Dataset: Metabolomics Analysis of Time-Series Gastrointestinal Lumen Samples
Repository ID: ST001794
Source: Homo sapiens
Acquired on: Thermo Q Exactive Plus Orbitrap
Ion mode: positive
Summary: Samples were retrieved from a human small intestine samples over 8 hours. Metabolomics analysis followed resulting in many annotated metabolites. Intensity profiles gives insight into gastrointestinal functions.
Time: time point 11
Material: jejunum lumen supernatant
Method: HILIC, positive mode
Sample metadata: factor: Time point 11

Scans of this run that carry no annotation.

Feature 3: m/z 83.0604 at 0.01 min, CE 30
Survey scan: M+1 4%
83.0604 (999); 56.0498 (24)

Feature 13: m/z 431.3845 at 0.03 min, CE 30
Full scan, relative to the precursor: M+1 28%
81.0698 (999); 162.6019 (988); 188.6605 (943); 89.0784 (788); 52.3986 (779); 153.1707 (730); 56.3532 (688); 175.2892 (669)

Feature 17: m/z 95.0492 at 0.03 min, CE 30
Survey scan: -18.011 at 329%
95.0488 (999); 67.0543 (754)

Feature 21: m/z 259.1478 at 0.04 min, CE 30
56.2513 (999); 120.9532 (965); 85.2698 (878); 73.9296 (866)

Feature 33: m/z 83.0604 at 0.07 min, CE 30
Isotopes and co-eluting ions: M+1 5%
83.0604 (999); 56.0498 (24)

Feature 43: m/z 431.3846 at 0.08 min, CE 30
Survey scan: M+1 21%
95.0855 (999); 81.0699 (807); 228.1978 (724); 260.8532 (562); 55.9562 (521); 59.9534 (465)

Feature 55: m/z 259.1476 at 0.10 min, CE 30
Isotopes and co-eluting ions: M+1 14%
149.9310 (999); 91.1844 (978); 54.9465 (956); 72.4662 (925); 75.5439 (882); 90.8913 (853); 61.8617 (818)

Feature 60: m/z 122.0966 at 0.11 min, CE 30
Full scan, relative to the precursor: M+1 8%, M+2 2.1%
122.0965 (999); 79.0542 (13)

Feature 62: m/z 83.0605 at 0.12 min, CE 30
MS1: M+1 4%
83.0604 (999); 56.0498 (20)

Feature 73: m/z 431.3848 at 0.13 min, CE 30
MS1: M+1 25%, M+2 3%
197.1237 (999); 81.0704 (664); 228.1963 (499); 95.0861 (446); 175.1487 (430); 163.1475 (426); 312.3026 (340); 176.9649 (339); 50.9128 (327); 109.9348 (293)

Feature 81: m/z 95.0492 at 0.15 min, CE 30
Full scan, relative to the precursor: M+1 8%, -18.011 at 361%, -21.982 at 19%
95.0494 (999); 67.0544 (183)

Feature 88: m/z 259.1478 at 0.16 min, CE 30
256.7707 (999); 85.1131 (979); 118.0538 (932); 54.9636 (893)

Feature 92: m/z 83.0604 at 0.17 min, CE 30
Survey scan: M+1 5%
83.0604 (999); 56.0498 (21)

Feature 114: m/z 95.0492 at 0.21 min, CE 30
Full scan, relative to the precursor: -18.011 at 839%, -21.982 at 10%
95.0493 (999); 67.0544 (263)

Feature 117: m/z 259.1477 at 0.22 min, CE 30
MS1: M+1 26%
186.0481 (999); 202.4001 (995); 58.6943 (982); 77.6609 (959); 111.8406 (955); 78.0875 (887); 55.7396 (870); 90.3985 (795)

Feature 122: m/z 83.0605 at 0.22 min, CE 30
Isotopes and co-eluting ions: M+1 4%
83.0604 (999); 56.0498 (21)

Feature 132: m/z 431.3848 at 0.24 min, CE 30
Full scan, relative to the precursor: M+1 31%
95.0858 (999); 228.1967 (832); 81.0698 (770); 193.1587 (645); 97.1004 (635); 226.1790 (565); 173.1340 (541); 107.0853 (521); 424.7285 (519); 53.9036 (437)

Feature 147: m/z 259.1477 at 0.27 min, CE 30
69.8792 (999); 57.0707 (991); 110.9042 (814); 53.0604 (791)

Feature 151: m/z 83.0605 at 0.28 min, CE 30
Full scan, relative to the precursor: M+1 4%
83.0605 (999); 56.0499 (20)

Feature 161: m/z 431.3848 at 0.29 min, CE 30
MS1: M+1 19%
81.0700 (999); 95.0856 (680); 213.1562 (437); 276.9878 (425)

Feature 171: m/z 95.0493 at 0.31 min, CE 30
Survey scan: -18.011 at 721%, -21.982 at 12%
95.0495 (999); 67.0544 (268)

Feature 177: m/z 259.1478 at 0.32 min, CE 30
199.5470 (999); 201.0525 (586); 56.5468 (547); 211.7645 (521); 199.3394 (507); 112.6518 (502); 176.1224 (502); 55.1361 (486)

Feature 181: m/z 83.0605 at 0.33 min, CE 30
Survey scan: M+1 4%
83.0605 (999); 56.0498 (20)

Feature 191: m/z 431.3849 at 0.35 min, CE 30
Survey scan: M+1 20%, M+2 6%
81.0699 (999); 163.1478 (695); 95.0855 (692); 392.7434 (561); 312.2945 (539); 173.1317 (467); 107.0857 (426)

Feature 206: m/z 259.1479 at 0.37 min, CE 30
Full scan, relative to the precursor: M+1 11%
199.5444 (999); 140.9245 (284); 144.7563 (274); 77.5734 (268); 170.5816 (261); 69.5569 (251); 94.0729 (234); 96.7721 (221)

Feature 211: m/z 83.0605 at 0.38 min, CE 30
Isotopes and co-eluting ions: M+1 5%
83.0605 (999); 56.0498 (18)

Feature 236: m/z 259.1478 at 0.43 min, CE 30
199.5404 (999); 103.1979 (302); 162.1566 (292); 76.4497 (280); 102.1036 (274); 106.5551 (270); 58.1717 (268); 88.2437 (260); 100.8050 (245); 112.5030 (233)

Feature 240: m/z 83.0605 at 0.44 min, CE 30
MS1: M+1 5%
83.0605 (999); 56.0498 (21)

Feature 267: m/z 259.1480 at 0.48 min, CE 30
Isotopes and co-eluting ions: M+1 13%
228.1070 (999); 97.3773 (903); 163.5371 (902); 83.3390 (896); 199.5575 (889); 54.7850 (885)

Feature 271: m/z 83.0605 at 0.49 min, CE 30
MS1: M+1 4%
83.0605 (999); 56.0499 (22)

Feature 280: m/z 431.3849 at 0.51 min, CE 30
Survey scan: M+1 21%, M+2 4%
197.1338 (999); 95.0857 (833); 81.0700 (621); 228.1959 (478); 304.1937 (457); 226.1812 (423); 304.1619 (406); 83.0855 (373); 116.9148 (319)

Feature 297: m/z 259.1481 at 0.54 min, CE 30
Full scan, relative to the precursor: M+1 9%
199.5445 (999); 82.9752 (575); 203.3527 (523); 206.6930 (510); 62.3709 (504); 152.1882 (490); 146.9350 (458); 126.1955 (425)

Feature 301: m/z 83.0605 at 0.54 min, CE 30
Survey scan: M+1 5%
83.0605 (999); 56.0499 (21)

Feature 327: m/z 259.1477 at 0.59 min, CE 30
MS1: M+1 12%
199.9181 (999); 73.0609 (505); 176.1649 (486); 73.9431 (472)

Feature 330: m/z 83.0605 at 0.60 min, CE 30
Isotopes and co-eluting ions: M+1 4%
83.0605 (999); 56.0498 (20)

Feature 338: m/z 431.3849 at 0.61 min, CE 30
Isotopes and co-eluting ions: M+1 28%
95.0853 (999); 81.0699 (569); 228.1983 (417); 173.1327 (348); 83.0856 (328); 131.9260 (264)

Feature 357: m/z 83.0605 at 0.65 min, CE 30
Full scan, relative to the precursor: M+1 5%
83.0605 (999); 56.0498 (21)

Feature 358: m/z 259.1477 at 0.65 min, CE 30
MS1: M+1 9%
199.9149 (999); 94.4097 (798); 115.4284 (787); 87.4413 (620); 131.5656 (608); 54.5139 (587)

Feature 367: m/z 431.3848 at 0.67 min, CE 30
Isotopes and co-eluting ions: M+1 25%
95.0855 (999); 81.0700 (919); 83.0854 (548); 129.0107 (469); 67.0545 (461); 130.8465 (457); 182.8914 (452); 69.0704 (419); 90.0259 (415); 93.0489 (393)

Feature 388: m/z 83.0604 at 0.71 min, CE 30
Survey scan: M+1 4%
83.0604 (999); 56.0498 (19)

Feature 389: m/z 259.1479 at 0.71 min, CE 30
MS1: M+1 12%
57.1875 (999); 124.7862 (894); 63.3222 (848); 83.4812 (812); 51.0830 (771); 161.8725 (767)

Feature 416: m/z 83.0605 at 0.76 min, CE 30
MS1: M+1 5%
83.0605 (999); 56.0499 (21)

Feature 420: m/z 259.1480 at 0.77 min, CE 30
199.9300 (999); 93.5028 (608); 187.3497 (606); 172.4639 (603); 195.7845 (597); 79.6778 (490); 62.0886 (487); 149.4317 (486); 64.5871 (466)

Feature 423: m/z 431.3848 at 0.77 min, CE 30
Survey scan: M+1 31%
81.0701 (999); 228.1978 (604); 95.0857 (556); 83.0852 (550); 67.0545 (544); 131.0854 (524); 163.1479 (506); 97.1015 (501); 175.1493 (472); 149.9079 (443)

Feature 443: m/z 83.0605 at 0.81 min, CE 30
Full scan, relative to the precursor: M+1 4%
83.0605 (999); 56.0499 (21)

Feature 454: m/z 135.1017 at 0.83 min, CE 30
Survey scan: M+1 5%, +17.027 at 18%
127.1816 (999)

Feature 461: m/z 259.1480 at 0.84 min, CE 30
61.8922 (999); 89.1139 (968); 76.9473 (941); 51.0094 (902)

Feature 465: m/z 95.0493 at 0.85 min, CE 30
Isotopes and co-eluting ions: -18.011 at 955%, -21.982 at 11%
95.0492 (999); 67.0544 (264)

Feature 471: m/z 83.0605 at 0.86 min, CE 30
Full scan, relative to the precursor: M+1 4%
83.0605 (999); 56.0498 (20)

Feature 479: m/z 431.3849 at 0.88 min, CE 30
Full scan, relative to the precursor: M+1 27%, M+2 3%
81.0701 (999); 304.1775 (821); 95.0857 (721); 109.1015 (596); 107.0857 (573); 261.7258 (471); 87.0718 (463); 163.1494 (447); 209.1784 (433)

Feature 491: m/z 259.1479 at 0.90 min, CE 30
220.7276 (999); 174.6462 (994); 81.2651 (895); 52.7264 (887); 71.4726 (886); 66.2255 (874); 237.3707 (871); 88.6710 (863); 237.9440 (817); 67.6390 (772)

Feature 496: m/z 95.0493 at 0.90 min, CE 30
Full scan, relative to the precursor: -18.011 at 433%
95.0490 (999); 67.0543 (295)

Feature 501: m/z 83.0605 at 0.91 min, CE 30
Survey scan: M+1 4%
83.0605 (999); 56.0498 (20)

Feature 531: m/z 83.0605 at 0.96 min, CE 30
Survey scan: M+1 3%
83.0605 (999); 56.0499 (22)

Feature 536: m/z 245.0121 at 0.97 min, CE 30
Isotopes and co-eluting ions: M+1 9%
165.0550 (999); 245.0121 (398); 164.0469 (53)

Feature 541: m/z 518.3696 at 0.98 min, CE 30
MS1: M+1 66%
159.0655 (999); 381.3005 (577); 113.7628 (51); 62.5190 (50)

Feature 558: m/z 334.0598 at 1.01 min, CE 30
107.0704 (999); 95.0853 (728); 225.6777 (591); 239.6571 (578); 57.6035 (572); 131.2428 (561); 93.7399 (548); 52.1507 (529); 144.6722 (529); 55.1271 (521)

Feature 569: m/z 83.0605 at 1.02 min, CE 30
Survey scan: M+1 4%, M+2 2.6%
83.0605 (999); 56.0498 (22)

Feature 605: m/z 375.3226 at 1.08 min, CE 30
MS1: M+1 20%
197.9719 (999); 109.1015 (687); 54.1960 (515); 52.2659 (511); 131.3205 (510); 135.0815 (471); 132.6404 (463)

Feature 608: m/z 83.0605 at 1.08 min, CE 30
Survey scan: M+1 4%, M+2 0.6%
83.0605 (999); 56.0499 (19)

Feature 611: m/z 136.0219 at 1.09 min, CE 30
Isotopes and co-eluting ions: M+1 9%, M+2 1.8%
136.0219 (999); 109.0109 (27)

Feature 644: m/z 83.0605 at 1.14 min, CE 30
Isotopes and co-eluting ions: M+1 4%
83.0605 (999); 56.0499 (22)

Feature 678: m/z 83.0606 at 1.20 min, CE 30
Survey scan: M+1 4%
83.0605 (999); 56.0498 (23)

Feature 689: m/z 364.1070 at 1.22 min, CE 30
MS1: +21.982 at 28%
190.6841 (999); 61.2037 (902); 77.2118 (887); 89.9306 (874); 53.3600 (867); 97.6542 (845)

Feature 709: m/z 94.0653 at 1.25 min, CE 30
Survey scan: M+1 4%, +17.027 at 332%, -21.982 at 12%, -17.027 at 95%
94.0653 (999); 67.0543 (9)

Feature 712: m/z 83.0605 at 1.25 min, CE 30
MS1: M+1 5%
83.0605 (999); 56.0499 (23)

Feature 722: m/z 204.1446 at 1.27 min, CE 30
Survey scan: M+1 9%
204.1446 (999); 144.1042 (135); 51.0340 (8); 51.0371 (6)

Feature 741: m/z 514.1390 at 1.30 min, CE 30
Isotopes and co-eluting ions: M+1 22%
151.0392 (999); 137.0602 (236); 157.0654 (180); 217.0166 (158); 233.0819 (148); 189.0916 (143); 321.1117 (135); 339.1227 (133); 203.0706 (132); 188.0709 (131); 327.1227 (130); 230.9962 (122); 437.0929 (104); 313.0382 (71)

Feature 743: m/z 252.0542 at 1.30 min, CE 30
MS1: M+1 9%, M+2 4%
192.0667 (999); 137.0600 (512); 59.0494 (285); 78.0149 (216)

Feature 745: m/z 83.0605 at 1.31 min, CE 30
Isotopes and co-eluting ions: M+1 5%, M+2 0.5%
83.0605 (999); 56.0499 (21)

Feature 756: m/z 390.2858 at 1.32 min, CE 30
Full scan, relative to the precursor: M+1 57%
304.1692 (999); 355.1310 (984); 120.5571 (767); 186.6902 (759); 62.1771 (688); 242.4902 (678); 344.9177 (664); 304.4527 (655); 54.1733 (619)

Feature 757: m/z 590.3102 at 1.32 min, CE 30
300.1425 (999); 299.1394 (731); 590.3138 (535); 520.0715 (508); 251.9789 (495); 60.9150 (381)

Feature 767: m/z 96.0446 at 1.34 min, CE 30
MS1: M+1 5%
96.0445 (999); 68.0497 (33)

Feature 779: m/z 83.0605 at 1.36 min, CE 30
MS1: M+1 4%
83.0605 (999); 56.0498 (23)

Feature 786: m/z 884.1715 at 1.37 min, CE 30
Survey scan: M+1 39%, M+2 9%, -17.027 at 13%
163.0393 (999); 337.0926 (571); 354.1194 (398); 242.9967 (394); 417.0508 (336); 434.0756 (195); 199.8407 (53)

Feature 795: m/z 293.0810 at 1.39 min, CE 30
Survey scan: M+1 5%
168.0653 (999); 76.9129 (957); 147.9731 (912); 160.1396 (901)

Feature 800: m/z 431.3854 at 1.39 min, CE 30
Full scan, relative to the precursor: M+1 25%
199.0956 (999); 95.0860 (326); 83.0855 (284); 406.8223 (277); 81.0704 (263)

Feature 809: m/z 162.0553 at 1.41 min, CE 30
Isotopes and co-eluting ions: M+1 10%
162.0553 (999); 162.0878 (13); 162.1272 (12); 162.0810 (6); 162.0138 (6)

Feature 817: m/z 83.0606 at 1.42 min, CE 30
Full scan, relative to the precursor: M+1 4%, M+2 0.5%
83.0605 (999); 56.0499 (24)

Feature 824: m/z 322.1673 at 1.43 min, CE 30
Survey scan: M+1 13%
198.8699 (999); 304.1844 (561); 61.9695 (473)

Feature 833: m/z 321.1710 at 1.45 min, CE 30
137.0596 (999); 198.9453 (554); 303.1276 (340); 178.1223 (316); 198.2323 (221); 118.0388 (213); 197.8246 (211)

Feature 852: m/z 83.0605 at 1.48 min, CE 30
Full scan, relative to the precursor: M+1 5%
83.0605 (999); 56.0498 (19)

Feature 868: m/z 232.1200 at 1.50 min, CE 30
152.0709 (999); 110.0603 (121)

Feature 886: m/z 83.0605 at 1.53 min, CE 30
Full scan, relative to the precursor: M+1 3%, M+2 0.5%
83.0605 (999); 56.0499 (21)

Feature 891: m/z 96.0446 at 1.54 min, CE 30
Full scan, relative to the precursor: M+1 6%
96.0445 (999); 68.0497 (35)

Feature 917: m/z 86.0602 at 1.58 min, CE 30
86.0602 (999); 69.0336 (65)

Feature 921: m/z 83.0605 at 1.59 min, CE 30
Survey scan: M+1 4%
83.0605 (999); 56.0499 (20)

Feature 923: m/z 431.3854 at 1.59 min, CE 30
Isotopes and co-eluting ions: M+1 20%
81.0702 (999); 290.1442 (614); 313.8613 (551); 163.1496 (538); 329.7422 (535); 341.8369 (513); 374.1387 (510); 88.0438 (446)

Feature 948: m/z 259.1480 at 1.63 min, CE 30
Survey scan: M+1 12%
144.1801 (999); 97.5778 (938)

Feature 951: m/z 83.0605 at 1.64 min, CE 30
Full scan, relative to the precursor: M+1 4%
83.0605 (999); 56.0499 (22)

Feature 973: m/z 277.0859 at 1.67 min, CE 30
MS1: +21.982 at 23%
259.1059 (999); 187.1121 (763); 197.0384 (684)
